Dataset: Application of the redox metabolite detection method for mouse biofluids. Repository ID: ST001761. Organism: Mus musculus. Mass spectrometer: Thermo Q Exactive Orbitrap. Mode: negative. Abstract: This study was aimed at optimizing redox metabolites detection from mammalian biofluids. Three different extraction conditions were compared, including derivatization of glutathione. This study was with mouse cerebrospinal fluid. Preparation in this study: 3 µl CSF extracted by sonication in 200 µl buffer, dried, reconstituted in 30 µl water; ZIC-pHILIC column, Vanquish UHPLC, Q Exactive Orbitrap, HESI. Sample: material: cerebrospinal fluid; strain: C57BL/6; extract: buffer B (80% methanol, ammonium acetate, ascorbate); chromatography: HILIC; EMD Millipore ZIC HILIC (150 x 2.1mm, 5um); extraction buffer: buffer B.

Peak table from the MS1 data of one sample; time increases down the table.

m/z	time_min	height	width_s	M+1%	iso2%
278.950	8.32	1.9e4	9	-	-
86.025	8.32	1.8e4	9	-	-
112.040	8.32	1.8e4	38	-	-
119.035	8.32	1.6e4	8	-	-
153.031	8.32	1.6e4	9	-	-
286.912	8.34	2.2e4	8	-	-
302.969	8.35	4.6e4	12	-	-
459.327	8.35	2.7e4	39	-	-
220.936	8.35	2.7e4	17	-	-
296.952	8.35	2.0e4	14	-	-
124.988	8.35	1.9e4	8	-	-
233.191	8.35	1.8e4	26	-	-
280.903	8.35	1.7e4	18	-	-
236.174	8.35	1.7e4	9	-	-
368.941	8.35	1.6e4	12	-	-
97.030	8.35	1.6e4	6	-	-
138.942	8.35	1.6e4	14	-	-
298.914	8.38	3.5e4	15	-	-
246.930	8.38	2.7e4	12	-	-
185.013	8.38	2.1e4	11	-	-
290.088	8.38	1.8e4	6	-	-
311.295	8.38	1.6e4	6	-	-
161.036	8.38	1.6e4	8	-	-
113.036	8.38	1.5e4	11	-	-
154.947	8.40	7.7e4	41	-	-
204.913	8.40	4.5e4	30	-	-
184.968	8.40	3.9e4	21	-	-
134.047	8.40	3.2e4	11	-	-
210.932	8.40	3.2e4	18	-	-
334.896	8.40	3.0e4	15	-	-
203.054	8.40	2.6e4	9	-	-
136.863	8.40	2.5e4	15	-	-
246.898	8.40	2.5e4	3	-	-
103.004	8.40	2.2e4	29	-	-
121.041	8.40	2.1e4	30	-	-
112.999	8.40	2.0e4	18	-	-
400.868	8.40	1.7e4	9	-	-
145.087	8.40	1.6e4	11	-	-
394.966	8.42	4.8e4	5	-	-
262.907	8.42	3.7e4	15	-	-
140.978	8.43	7.2e4	32	-	-
232.925	8.43	6.2e4	5	-	-
123.902	8.43	5.7e4	48	-	-
258.921	8.43	4.7e4	20	-	-
244.906	8.43	3.5e4	18	-	-
187.061	8.43	3.1e4	23	-	-
248.046	8.43	2.2e4	6	-	-
130.015	8.43	2.2e4	21	-	-
280.207	8.43	1.9e4	8	-	-
260.929	8.43	1.6e4	6	-	-
276.932	8.45	2.4e4	18	-	-
222.915	8.45	6.7e4	20	-	-
294.904	8.45	3.7e4	17	-	-
180.958	8.45	3.6e4	24	-	-
140.966	8.45	2.9e4	26	-	-
123.056	8.45	2.6e4	33	-	-
149.061	8.45	2.0e4	20	-	-
191.108	8.45	1.9e4	15	-	-
163.077	8.45	1.9e4	11	-	-
144.030	8.45	1.8e4	14	-	-
185.118	8.48	3.5e4	47	-	-
320.896	8.48	2.8e4	11	-	-
144.975	8.48	1.9e4	51	-	-
166.957	8.48	1.6e4	12	-	-
99.009	8.50	7.8e4	11	-	-
201.113	8.50	2.4e4	12	-	-
125.061	8.50	2.3e4	20	-	-
211.134	8.50	2.2e4	35	-	-
134.973	8.50	2.0e4	20	-	-
105.056	8.50	2.0e4	12	-	-
211.145	8.50	1.8e4	6	-	-
130.095	8.50	1.6e4	8	-	-
162.960	8.53	8.2e4	39	-	-
394.966	8.53	7.9e4	5	-	-
249.042	8.53	7.2e4	3	-	-
86.000	8.53	5.8e4	8	-	-
298.943	8.53	5.1e4	2	-	-
103.999	8.53	4.5e4	21	-	-
136.863	8.53	3.1e4	6	-	-
173.958	8.53	3.0e4	36	-	-
226.997	8.53	3.0e4	6	-	-
157.051	8.53	2.7e4	39	-	-
312.914	8.53	2.6e4	5	-	-
248.046	8.53	2.6e4	3	-	-
137.941	8.53	2.6e4	30	-	-
313.023	8.53	2.2e4	3	-	-
310.878	8.53	2.2e4	15	-	-
163.025	8.53	2.1e4	11	-	-
166.015	8.53	2.0e4	24	-	-
336.899	8.53	2.0e4	6	-	-
321.211	8.53	1.7e4	3	-	-
276.044	8.53	1.7e4	15	-	-
113.097	8.53	1.7e4	9	-	-
127.051	8.53	1.6e4	9	-	-
90.028	8.55	2.4e4	15	-	-
275.054	8.55	1.9e4	5	-	-
123.045	8.55	1.8e4	8	-	-
228.999	8.57	2.8e4	26	-	-
153.020	8.58	8.4e4	11	-	-
309.102	8.58	3.7e4	10	-	-
93.019	8.58	2.7e4	12	-	-
169.098	8.58	2.6e4	23	-	-
350.073	8.58	2.0e4	12	-	-
318.047	8.58	1.8e4	6	-	-
130.051	8.58	1.7e4	8	-	-
223.076	8.58	1.7e4	9	-	-
166.051	8.58	1.6e4	24	-	-
153.031	8.58	1.5e4	14	-	-
328.879	8.60	2.0e4	21	-	-
149.061	8.60	1.9e4	6	-	-
252.925	8.60	1.9e4	8	-	-
80.012	8.60	1.7e4	8	-	-
330.081	8.63	2.9e4	9	-	-
174.956	8.63	2.6e4	33	-	-
219.070	8.63	2.0e4	11	-	-
84.991	8.63	1.7e4	15	-	-
440.152	8.63	1.5e4	12	-	-
127.003	8.65	2.3e4	8	-	-
94.977	8.65	2.3e4	6	-	-
166.066	8.65	2.0e4	24	-	-
174.013	8.65	1.8e4	21	-	-
439.149	8.68	5.3e4	12	-	-
221.118	8.68	1.8e4	12	-	-
173.046	8.68	1.7e4	21	-	-
111.009	8.70	8.7e4	6	-	-
99.009	8.70	7.6e4	8	-	-
207.002	8.70	3.0e4	20	-	-
182.964	8.70	3.0e4	56	-	-
159.103	8.70	2.2e4	32	-	-
137.105	8.70	1.9e4	14	-	-
88.988	8.70	1.7e4	6	-	-
173.118	8.70	1.6e4	26	-	-
303.125	8.73	7.7e4	12	-	-
185.020	8.73	7.2e4	18	-	-
273.073	8.73	3.4e4	14	-	-
305.212	8.73	3.2e4	6	-	-
137.036	8.73	2.9e4	15	-	-
145.087	8.73	2.1e4	8	-	-
151.076	8.73	1.8e4	23	-	-
112.986	8.75	8.8e4	45	-	-
113.036	8.75	8.7e4	20	-	-
394.965	8.75	4.8e4	5	-	-
322.083	8.75	4.2e4	17	-	-
293.049	8.75	3.1e4	4	-	-
166.044	8.75	3.1e4	17	-	-
309.174	8.75	2.9e4	12	-	-
277.145	8.75	2.2e4	9	-	-
137.987	8.75	2.1e4	26	-	-
136.974	8.75	2.0e4	17	-	-
212.075	8.75	1.8e4	12	-	-
157.015	8.75	1.7e4	8	-	-
116.072	8.75	1.6e4	12	-	-
111.009	8.78	8.0e4	5	-	-
307.084	8.78	3.9e4	25	-	-
218.033	8.78	3.1e4	23	-	-
155.066	8.78	2.5e4	12	-	-
97.030	8.78	2.1e4	38	-	-
258.942	8.78	2.0e4	14	-	-
244.990	8.78	2.0e4	11	-	-
490.875	8.78	1.5e4	8	-	-
153.031	8.78	1.5e4	9	-	-
282.033	8.80	3.8e4	34	-	-
94.984	8.80	2.0e4	8	-	-
105.056	8.80	1.9e4	51	-	-
417.188	8.80	1.8e4	11	-	-
473.240	8.80	1.6e4	18	-	-
149.046	8.83	3.3e4	32	-	-
114.028	8.83	2.9e4	23	-	-
223.134	8.83	2.6e4	17	-	-
118.966	8.83	2.2e4	9	-	-
149.061	8.83	2.0e4	23	-	-
141.056	8.83	1.8e4	12	-	-
125.900	8.83	1.7e4	11	-	-
141.017	8.85	7.0e4	29	-	-
185.055	8.85	4.2e4	17	-	-
218.950	8.85	3.9e4	30	-	-
205.053	8.85	3.1e4	33	-	-
169.087	8.85	3.0e4	14	-	-
463.093	8.85	2.8e4	19	-	-
142.998	8.85	2.7e4	9	-	-
126.020	8.85	2.5e4	57	-	-
333.050	8.85	2.5e4	12	-	-
247.063	8.85	2.4e4	5	-	-
167.038	8.85	2.4e4	30	-	-
130.051	8.85	2.3e4	11	-	-
176.044	8.85	2.3e4	12	-	-
294.135	8.85	2.0e4	23	-	-
201.038	8.85	1.8e4	14	-	-
139.015	8.85	1.7e4	24	-	-
238.128	8.85	1.6e4	9	-	-
86.970	8.85	1.6e4	11	-	-
258.008	8.85	1.5e4	12	-	-
343.137	8.87	3.2e4	10	-	-
216.036	8.88	8.5e4	27	-	-
394.965	8.88	8.0e4	3	-	-
359.120	8.88	6.6e4	21	-	-
249.042	8.88	5.5e4	2	-	-
86.000	8.88	5.4e4	6	-	-
315.094	8.88	5.2e4	6	-	-
145.123	8.88	3.9e4	122	-	-
322.083	8.88	3.7e4	5	-	-
239.140	8.88	3.7e4	6	-	-
226.996	8.88	3.7e4	11	-	-
239.004	8.88	3.1e4	6	-	-
127.040	8.88	2.8e4	35	-	-
324.914	8.88	2.6e4	5	-	-
194.940	8.88	2.5e4	41	-	-
196.011	8.88	2.5e4	23	-	-
125.061	8.88	2.4e4	39	-	-
144.030	8.88	2.3e4	12	-	-
134.865	8.88	2.3e4	6	-	-
158.979	8.88	2.1e4	9	-	-
105.936	8.88	1.6e4	9	-	-
139.002	8.88	1.6e4	20	-	-
170.082	8.88	1.6e4	8	-	-
119.035	8.90	8.9e4	33	-	-
131.035	8.90	8.3e4	50	-	-
130.062	8.90	5.4e4	15	-	-
95.014	8.90	4.1e4	36	-	-
125.024	8.90	3.8e4	39	-	-
183.103	8.90	3.3e4	24	-	-
547.168	8.90	2.9e4	15	-	-
221.182	8.90	2.4e4	14	-	-
123.056	8.90	2.3e4	12	-	-
133.066	8.90	2.3e4	27	-	-
94.038	8.90	1.9e4	8	-	-
139.076	8.90	1.7e4	9	-	-
141.006	8.90	1.5e4	9	-	-
77.970	8.90	1.5e4	32	-	-
128.997	8.93	2.2e4	20	-	-
298.990	8.93	1.7e4	10	-	-
153.017	8.95	7.0e4	33	-	-
310.126	8.95	3.5e4	7	-	-
169.087	8.95	3.5e4	12	-	-
83.013	8.95	3.3e4	9	-	-
112.040	8.95	2.1e4	8	-	-
121.041	8.95	1.7e4	14	-	-
212.075	8.95	1.6e4	6	-	-
127.004	8.98	3.0e4	18	-	-
137.036	8.98	2.8e4	8	-	-
92.048	8.98	2.0e4	12	-	-
360.011	8.98	1.7e4	27	-	-
156.030	8.98	1.6e4	9	-	-
111.009	9.00	8.1e4	6	-	-
269.961	9.00	6.7e4	11	-	-
278.057	9.00	5.4e4	4	-	-
220.147	9.00	3.5e4	14	-	-
394.965	9.00	3.3e4	5	-	-
217.047	9.00	2.9e4	12	-	-
335.933	9.00	2.7e4	12	-	-
146.961	9.00	2.6e4	21	-	-
72.993	9.00	2.6e4	15	-	-
163.113	9.00	2.3e4	50	-	-
84.991	9.00	2.2e4	9	-	-
142.999	9.00	2.2e4	12	-	-
339.056	9.00	2.0e4	8	-	-
130.087	9.00	1.8e4	45	-	-
301.989	9.00	1.8e4	6	-	-
166.015	9.00	1.8e4	6	-	-
442.956	9.00	1.5e4	7	-	-
84.009	9.03	5.7e4	107	-	-
363.074	9.03	5.1e4	12	15	-
152.044	9.03	3.1e4	12	-	-
175.032	9.03	2.2e4	6	-	-
313.951	9.03	2.0e4	23	-	-
123.045	9.03	1.8e4	11	-	-
163.077	9.03	1.8e4	14	-	-
287.959	9.03	1.8e4	5	-	-
139.015	9.03	1.6e4	15	-	-
208.990	9.05	2.8e4	18	-	-
126.003	9.05	2.6e4	18	-	-
168.012	9.05	2.5e4	18	-	-
460.944	9.05	1.8e4	9	-	-
192.103	9.05	1.8e4	12	-	-
364.052	9.05	1.5e4	14	-	-
283.972	9.07	1.9e4	6	-	-
98.025	9.08	7.1e4	127	-	-
154.012	9.08	6.2e4	17	-	-
223.960	9.08	2.5e4	11	-	-
263.944	9.08	2.3e4	6	-	-
123.056	9.08	2.1e4	39	-	-
187.001	9.08	1.9e4	18	-	-
285.935	9.08	1.8e4	11	-	-
128.997	9.08	1.8e4	6	-	-
362.078	9.08	1.8e4	8	-	-
439.965	9.08	1.6e4	12	-	-
384.019	9.10	3.7e4	12	-	-
92.022	9.10	6.4e4	179	-	-
70.030	9.10	4.2e4	15	-	-
113.012	9.10	4.0e4	17	-	-
163.997	9.10	3.3e4	17	-	-
420.002	9.10	2.9e4	12	-	-
221.182	9.10	2.5e4	9	-	-
278.998	9.10	2.4e4	11	-	-
225.984	9.10	2.0e4	15	-	-
257.239	9.10	2.0e4	9	-	-
281.954	9.10	1.9e4	9	-	-
77.970	9.10	1.8e4	12	-	-
454.936	9.10	1.5e4	14	-	-
241.962	9.12	3.3e4	14	-	-
249.042	9.12	2.3e4	8	-	-
394.966	9.13	7.0e4	4	-	-
416.980	9.13	6.2e4	15	17	-
361.007	9.13	6.0e4	27	-	-
278.057	9.13	5.0e4	9	-	-
333.001	9.13	4.8e4	9	-	-
326.188	9.13	4.3e4	6	-	-
85.017	9.13	3.6e4	14	-	-
603.993	9.13	3.5e4	6	-	-
93.019	9.13	3.5e4	41	-	-
127.004	9.13	3.4e4	35	-	-
563.051	9.13	2.9e4	8	-	-
344.024	9.13	2.6e4	8	-	-
309.174	9.13	2.5e4	4	-	-
125.097	9.13	2.3e4	29	-	-
234.158	9.13	2.2e4	8	-	-
173.118	9.13	2.2e4	6	-	-
227.065	9.13	2.1e4	16	-	-
197.097	9.13	2.0e4	8	-	-
145.087	9.13	1.9e4	38	-	-
377.041	9.13	1.6e4	12	-	-
157.014	9.13	1.5e4	11	-	-
343.076	9.15	1.9e4	9	-	-
600.996	9.15	1.6e4	8	-	-
142.015	9.15	7.6e4	18	-	-
239.065	9.15	3.9e4	14	-	-
373.016	9.15	3.3e4	6	-	-
332.063	9.15	3.1e4	8	-	-
249.171	9.15	1.9e4	18	-	-
385.967	9.15	1.5e4	3	-	-
356.976	9.15	1.5e4	6	-	-
398.020	9.17	6.2e4	15	-	-
125.036	9.18	2.8e4	23	-	-
83.014	9.18	2.8e4	33	-	-
326.129	9.18	2.3e4	12	-	-
166.066	9.18	2.2e4	30	-	-
112.004	9.18	2.1e4	8	-	-
370.021	9.18	2.0e4	12	-	-
392.002	9.18	1.9e4	16	-	-
354.044	9.18	1.7e4	9	-	-
109.041	9.20	6.2e4	27	-	-
147.066	9.20	3.5e4	18	-	-
187.061	9.20	2.8e4	17	-	-
129.039	9.20	2.4e4	17	-	-
303.019	9.20	2.2e4	5	-	-
137.941	9.20	2.0e4	26	-	-
235.031	9.20	1.9e4	15	-	-
247.966	9.20	1.7e4	20	-	-
292.058	9.23	4.2e4	11	-	-
213.049	9.23	3.4e4	14	-	-
544.089	9.23	2.7e4	14	-	-
270.982	9.23	2.5e4	18	-	-
145.067	9.23	2.4e4	8	-	-
96.009	9.23	2.1e4	54	-	-
166.015	9.23	2.0e4	33	-	-
165.997	9.23	2.0e4	6	-	-
133.014	9.23	1.8e4	33	-	-
357.077	9.26	6.2e4	12	-	-
225.034	9.26	4.5e4	9	-	-
116.035	9.26	3.2e4	100	-	-
153.092	9.26	2.9e4	27	-	-
211.134	9.26	2.6e4	14	-	-
262.153	9.26	2.6e4	3	-	-
329.078	9.26	2.6e4	6	-	-
351.060	9.26	2.4e4	11	-	-
481.164	9.26	2.1e4	8	-	-
335.084	9.26	1.6e4	9	-	-
242.052	9.26	1.5e4	8	-	-
335.095	9.27	8.0e4	12	21	-
201.019	9.28	7.7e4	17	-	-
146.059	9.28	4.6e4	14	-	-
183.018	9.28	3.6e4	14	-	-
145.068	9.28	3.5e4	11	-	-
145.056	9.28	3.4e4	12	-	-
185.042	9.28	3.1e4	15	-	-
137.967	9.28	2.9e4	11	-	-
229.044	9.28	2.6e4	15	-	-
142.999	9.28	2.4e4	17	-	-
72.993	9.28	2.0e4	11	-	-
303.082	9.28	2.0e4	13	-	-
105.936	9.28	1.9e4	8	-	-
183.139	9.28	1.7e4	11	-	-
351.070	9.28	1.6e4	6	-	-
131.046	9.28	1.5e4	17	-	-
306.984	9.30	4.1e4	15	-	-
323.079	9.30	3.2e4	5	-	-
292.067	9.30	1.8e4	15	-	-
313.001	9.31	6.6e4	11	-	-
230.039	9.31	6.4e4	9	-	-
319.027	9.31	4.7e4	9	-	-
397.070	9.31	3.7e4	6	-	-
154.015	9.31	3.3e4	27	-	-
288.982	9.31	2.6e4	11	-	-
391.053	9.31	2.6e4	12	-	-
173.021	9.31	2.5e4	12	-	-
144.030	9.31	2.3e4	27	-	-
168.015	9.31	2.2e4	12	-	-
487.178	9.31	2.0e4	3	-	-
98.967	9.31	1.7e4	30	-	-
375.075	9.31	1.6e4	5	-	-
